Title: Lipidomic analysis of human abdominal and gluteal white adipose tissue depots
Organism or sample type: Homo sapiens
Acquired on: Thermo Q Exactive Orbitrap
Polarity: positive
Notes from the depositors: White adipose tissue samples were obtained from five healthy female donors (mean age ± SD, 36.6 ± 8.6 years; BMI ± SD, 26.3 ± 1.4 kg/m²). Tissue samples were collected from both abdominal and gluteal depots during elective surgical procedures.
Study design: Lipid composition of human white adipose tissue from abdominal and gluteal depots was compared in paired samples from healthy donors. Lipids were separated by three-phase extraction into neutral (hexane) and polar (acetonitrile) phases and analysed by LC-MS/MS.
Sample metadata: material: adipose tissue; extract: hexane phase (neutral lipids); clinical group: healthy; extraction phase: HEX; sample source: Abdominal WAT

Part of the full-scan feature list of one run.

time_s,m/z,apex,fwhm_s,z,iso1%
1957,610.916,2.7e5,13,-,-
1957,392.937,2.6e5,13,-,-
1957,991.803,2.6e5,11,-,-
1957,678.903,2.4e5,11,-,-
1957,259.152,2.4e5,32,-,-
1957,1100.760,2.3e5,13,-,-
1957,304.155,2.2e5,175,-,-
1957,261.111,2.2e5,42,-,-
1957,830.809,2.0e5,21,-,-
1957,651.336,1.9e5,35,-,-
1957,257.136,1.8e5,29,-,-
1957,800.863,1.8e5,11,-,-
1957,294.241,1.6e5,29,-,-
1957,836.734,1.5e5,469,-,-
1957,479.263,1.5e5,143,-,-
1957,457.277,1.3e5,29,-,-
1957,315.178,1.3e5,16,-,-
1957,271.189,1.3e5,167,-,-
1957,623.305,1.0e5,32,-,-
1957,331.210,1.0e5,16,-,-
1957,614.567,8.2e4,24,-,-
1960,446.888,1.2e6,11,-,-
1960,514.876,8.9e5,11,-,-
1960,378.901,8.9e5,11,-,-
1960,582.863,7.8e5,11,-,-
1960,650.851,6.5e5,11,-,-
1960,273.168,6.4e5,29,-,-
1960,718.839,6.1e5,11,-,-
1960,351.100,4.9e5,27,-,-
1960,786.826,4.7e5,8,-,-
1960,596.900,4.0e5,13,-,-
1960,854.813,3.1e5,11,-,-
1960,310.913,2.8e5,11,-,-
1960,732.875,2.7e5,13,-,-
1960,255.978,2.5e5,8,-,-
1960,922.802,2.1e5,8,-,-
1960,773.829,2.0e5,11,-,-
1960,807.823,1.8e5,11,-,-
1960,317.115,1.6e5,21,-,-
1960,780.671,1.3e5,98,-,-
1960,261.131,1.2e5,16,-,-
1960,748.857,1.0e5,16,-,-
1962,368.883,1.3e6,16,-,-
1962,436.871,1.2e6,16,-,-
1962,504.859,1.1e6,16,-,-
1962,572.847,9.1e5,13,-,-
1962,640.834,7.3e5,13,-,-
1962,708.821,6.3e5,13,-,-
1962,776.808,4.9e5,13,-,-
1962,844.796,4.8e5,13,-,-
1962,272.945,3.6e5,24,-,-
1962,912.783,3.4e5,11,-,-
1962,408.920,2.3e5,24,-,-
1962,399.179,2.1e5,16,-,-
1962,476.908,2.0e5,21,-,-
1962,340.931,1.9e5,40,-,-
1962,1048.758,1.9e5,8,-,-
1962,612.883,1.5e5,16,-,-
1962,520.833,1.4e5,16,-,-
1962,452.845,1.3e5,16,-,-
1962,346.010,1.1e5,11,-,-
1962,305.158,7.9e4,13,-,-
1965,544.895,1.6e5,21,-,-
1965,680.869,1.1e5,16,-,-
1965,816.846,9.4e4,11,-,-
1968,292.172,1.1e5,19,-,-
1968,314.098,9.5e4,13,-,-
1968,252.160,8.7e4,41,-,-
1968,521.850,5.5e4,11,-,-
1968,310.182,4.2e4,11,-,-
1970,442.828,2.4e5,19,-,-
1970,510.816,1.9e5,16,-,-
1970,578.804,1.7e5,16,-,-
1970,646.790,1.2e5,13,-,-
1970,482.865,1.2e5,13,-,-
1970,550.853,1.2e5,16,-,-
1970,714.779,1.1e5,13,-,-
1970,618.840,7.7e4,13,-,-
1970,782.766,6.7e4,11,-,-
1970,638.205,6.2e4,35,-,-
1970,629.401,6.2e4,27,-,-
1970,317.886,5.0e4,13,-,-
1970,603.185,3.9e4,13,-,-
1973,306.852,4.1e5,19,-,-
1973,374.840,2.8e5,16,-,-
1973,346.889,1.6e5,22,-,-
1973,414.877,1.4e5,19,-,-
1973,492.885,1.3e5,22,-,-
1973,448.784,1.0e5,16,-,-
1973,634.817,9.0e4,16,-,-
1973,516.772,8.2e4,11,-,-
1973,488.821,6.5e4,11,-,-
1973,638.406,6.1e4,41,-,-
1973,556.809,6.0e4,11,-,-
1973,655.816,5.9e4,27,-,-
1973,586.207,5.8e4,52,-,-
1973,717.453,5.1e4,63,-,-
1973,691.237,5.0e4,52,-,-
1973,620.595,4.9e4,30,-,-
1973,629.600,4.8e4,24,-,-
1973,708.647,4.7e4,35,-,-
1973,611.790,4.6e4,27,-,-
1973,594.179,4.5e4,19,-,-
1973,620.796,4.3e4,11,-,-
1973,615.391,4.1e4,14,-,-
1973,691.437,3.6e4,30,-,-
1975,284.870,3.1e5,24,-,-
1975,424.898,2.1e5,24,-,-
1975,498.842,1.4e5,19,-,-
1975,278.901,1.4e5,30,-,-
1975,404.820,1.3e5,22,-,-
1975,426.802,1.1e5,16,-,-
1975,566.830,1.1e5,19,-,-
1975,420.834,7.4e4,16,-,-
1975,700.042,6.1e4,38,-,-
1975,673.427,6.0e4,33,-,-
1975,682.432,5.9e4,54,-,-
1975,322.826,5.7e4,19,-,-
1975,673.627,5.5e4,52,-,-
1975,691.036,5.5e4,46,-,-
1975,699.842,5.4e4,27,-,-
1975,726.458,5.1e4,22,-,-
1975,601.217,4.9e4,44,-,-
1975,735.263,4.6e4,60,-,-
1975,602.984,4.4e4,13,-,-
1975,391.830,4.0e4,11,-,-
1975,673.827,4.0e4,16,-,-
1975,682.031,3.8e4,19,-,-
1975,870.294,3.1e4,30,-,-
1978,262.889,2.4e5,30,-,-
1978,430.854,1.9e5,22,-,-
1978,436.811,1.4e5,22,-,-
1978,382.838,1.1e5,25,-,-
1978,254.139,1.1e5,54,-,-
1978,352.846,1.0e5,22,-,-
1978,504.799,9.9e4,22,-,-
1978,572.786,6.8e4,16,-,-
1978,601.050,6.7e4,60,-,-
1978,544.836,6.5e4,19,-,-
1978,578.870,6.5e4,46,-,-
1978,622.896,6.4e4,54,3,67
1978,571.700,6.2e4,16,-,-
1978,664.821,5.8e4,41,-,-
1978,593.545,5.8e4,71,3,74
1978,330.863,5.7e4,19,-,-
1978,717.653,5.4e4,57,-,-
1978,510.755,5.4e4,14,-,-
1978,538.879,5.3e4,19,-,-
1978,726.258,5.2e4,30,-,-
1978,612.823,4.8e4,14,-,-
1978,270.972,4.7e4,25,-,-
1978,578.743,4.6e4,11,-,-
1978,300.844,4.5e4,14,-,-
1978,571.532,4.2e4,41,-,-
1981,368.823,2.1e5,27,-,-
1981,608.221,7.1e4,63,-,-
1981,470.892,6.9e4,25,-,-
1981,615.726,6.7e4,84,-,-
1981,682.232,5.7e4,33,-,-
1981,550.792,4.5e4,14,-,-
1981,628.800,4.4e4,27,-,-
1981,622.844,4.2e4,14,-,-
1981,761.679,3.9e4,16,-,-
1981,700.243,3.9e4,46,-,-
1981,600.715,3.8e4,44,-,-
1981,717.854,3.6e4,25,-,-
1981,586.040,3.6e4,30,-,-
1981,652.582,3.5e4,52,-,-
1981,446.828,3.4e4,14,-,-
1981,709.048,3.4e4,19,-,-
1981,369.264,3.2e4,105,-,-
1981,656.217,3.0e4,19,-,-
1984,420.784,8.1e4,30,-,-
1984,593.379,5.0e4,65,2,85
1984,482.805,4.6e4,16,-,-
1984,414.817,4.6e4,24,-,-
1984,622.729,4.0e4,33,2,107
1984,447.845,3.7e4,25,-,-
1984,562.716,3.6e4,14,-,-
1986,346.841,1.2e5,44,-,-
1986,402.903,1.0e5,52,-,-
1986,476.848,7.6e4,27,-,-
1986,498.782,6.0e4,38,-,-
1986,566.770,5.5e4,30,-,-
1986,637.405,4.5e4,27,-,-
1986,540.735,4.5e4,22,-,-
1986,659.752,4.4e4,105,-,-
1986,743.868,4.4e4,63,-,-
1986,518.752,3.6e4,19,-,-
1986,634.757,3.5e4,14,-,-
1986,341.862,3.4e4,27,-,-
1986,310.853,3.3e4,33,-,-
1989,430.794,1.2e5,54,-,-
1989,398.803,6.8e4,35,-,-
1989,408.861,6.5e4,30,-,-
1989,644.909,4.4e4,84,3,97
1989,279.033,4.4e4,81,-,-
1989,381.899,4.4e4,44,-,-
1989,384.797,3.5e4,14,-,-
1989,400.930,3.3e4,25,-,-
1989,458.861,3.0e4,22,-,-
1992,334.916,1.1e5,76,-,-
1992,615.558,6.5e4,100,-,-
1992,338.912,5.1e4,87,-,-
1992,606.806,3.8e4,25,-,-
1992,726.659,3.4e4,38,-,-
1992,376.821,3.3e4,30,-,-
1992,674.429,2.8e4,14,-,-
1995,280.994,3.9e4,49,-,-
1995,630.734,2.9e4,35,-,-
1997,630.401,6.6e4,79,-,-
1997,637.569,5.7e4,41,-,-
1997,645.076,5.2e4,63,-,-
1997,708.848,4.4e4,57,-,-
1997,417.848,4.0e4,33,-,-
1997,752.874,3.6e4,41,-,-
1997,338.925,3.2e4,33,-,-
1997,279.196,2.9e4,19,-,-
2000,403.833,5.5e4,60,-,-
2000,532.862,4.5e4,79,-,-
2000,313.911,4.3e4,44,-,-
2000,315.909,3.6e4,62,-,-
2000,284.939,3.6e4,49,-,-
2000,436.880,3.2e4,19,-,-
2000,600.788,2.8e4,19,-,-
2000,345.264,2.6e4,27,-,-
2003,300.025,6.6e4,57,-,-
2003,326.986,5.7e4,76,-,-
2003,307.955,5.5e4,68,-,-
2003,652.247,5.2e4,44,-,-
2003,630.567,5.0e4,44,-,-
2003,653.556,3.3e4,16,-,-
2003,316.929,2.9e4,30,-,-
2003,373.969,2.8e4,19,-,-
2003,253.144,2.8e4,41,-,-
2003,263.165,2.6e4,22,-,-
2006,464.874,6.9e4,70,-,-
2006,456.944,4.4e4,54,-,-
2006,376.872,3.6e4,43,-,-
2006,436.929,3.4e4,49,-,-
2008,367.964,5.6e4,89,-,-
2008,266.928,3.1e4,41,-,-
2008,297.207,3.1e4,113,-,-
2008,329.233,2.8e4,30,-,-
2008,699.598,2.8e4,25,-,-
2011,292.943,5.7e4,70,-,-
2011,486.808,4.2e4,76,-,-
2011,459.848,4.2e4,54,-,-
2011,357.956,3.8e4,62,-,-
2011,684.754,3.6e4,49,-,-
2011,782.651,3.0e4,59,-,-
2011,793.713,3.0e4,44,-,-
2011,335.033,3.0e4,54,-,-
2011,325.917,2.9e4,44,-,-
2011,316.212,2.8e4,38,-,-
2014,348.920,4.4e4,92,-,-
2014,292.986,3.5e4,59,-,-
2014,863.755,3.2e4,60,-,-
2014,594.833,3.0e4,22,-,-
2014,690.771,3.0e4,41,-,-
2017,600.883,6.1e4,79,-,-
2017,546.866,4.0e4,57,-,-
2017,699.841,3.5e4,13,-,-
2017,279.094,3.1e4,30,-,-
2017,424.203,2.9e4,78,-,-
2019,445.961,4.0e4,86,-,-
2019,274.202,2.2e4,19,-,-
2022,905.766,2.9e4,41,-,-
2025,527.835,3.5e4,51,-,-
2025,593.879,3.4e4,16,-,-
2025,878.750,3.0e4,16,-,-
2025,818.576,2.8e4,51,-,-
2027,508.370,2.8e4,33,-,-
2030,370.915,4.3e4,94,-,-
2030,616.767,3.4e4,38,-,-
2030,313.961,3.4e4,75,-,-
2030,571.786,3.2e4,22,-,-
2030,351.896,3.1e4,22,-,-
2033,496.824,2.8e4,62,-,-
2033,317.906,2.6e4,46,-,-
2038,838.749,4.1e4,65,-,-
2038,331.003,3.0e4,21,-,-
2038,391.920,2.7e4,64,-,-
2038,448.364,2.6e4,22,-,-
2041,542.823,3.9e4,78,-,-
2041,624.521,3.0e4,29,-,-
2041,894.808,2.9e4,92,-,-
2041,284.223,2.7e4,64,-,-
2041,279.196,2.7e4,24,-,-
2041,330.228,2.6e4,21,-,-
2044,552.395,3.2e4,67,-,-
2044,652.581,3.1e4,27,-,-
2044,585.530,2.7e4,24,-,-
2044,737.613,2.7e4,16,-,-
2044,302.197,2.6e4,11,-,-
2044,575.505,2.4e4,16,-,-
2046,470.822,3.3e4,56,-,-
2046,572.490,3.1e4,89,-,-
2046,540.909,2.9e4,40,-,-
2046,460.294,2.8e4,32,-,-
2046,853.803,2.8e4,27,-,-
2049,336.129,3.0e4,16,-,-
2049,699.597,2.7e4,16,-,-
2052,678.797,4.1e4,83,-,-
2054,645.243,3.7e4,19,-,-
2054,659.585,3.3e4,19,-,-
2054,332.992,2.6e4,59,-,-
2057,623.062,4.2e4,19,-,-
2057,432.333,2.8e4,29,-,-
2057,472.364,2.6e4,19,-,-
2060,484.345,2.6e4,32,-,-
2060,372.067,2.6e4,16,-,-
2062,664.459,2.8e4,59,-,-
2065,794.686,2.5e4,29,-,-
2065,372.884,2.5e4,19,-,-
2070,302.197,3.0e4,13,-,-
2073,329.252,2.6e4,24,-,-
2076,448.364,2.7e4,35,-,-
2076,329.233,2.6e4,43,-,-
2076,592.374,2.5e4,19,-,-
2081,575.504,2.8e4,27,-,-
2083,358.295,2.8e4,21,-,-
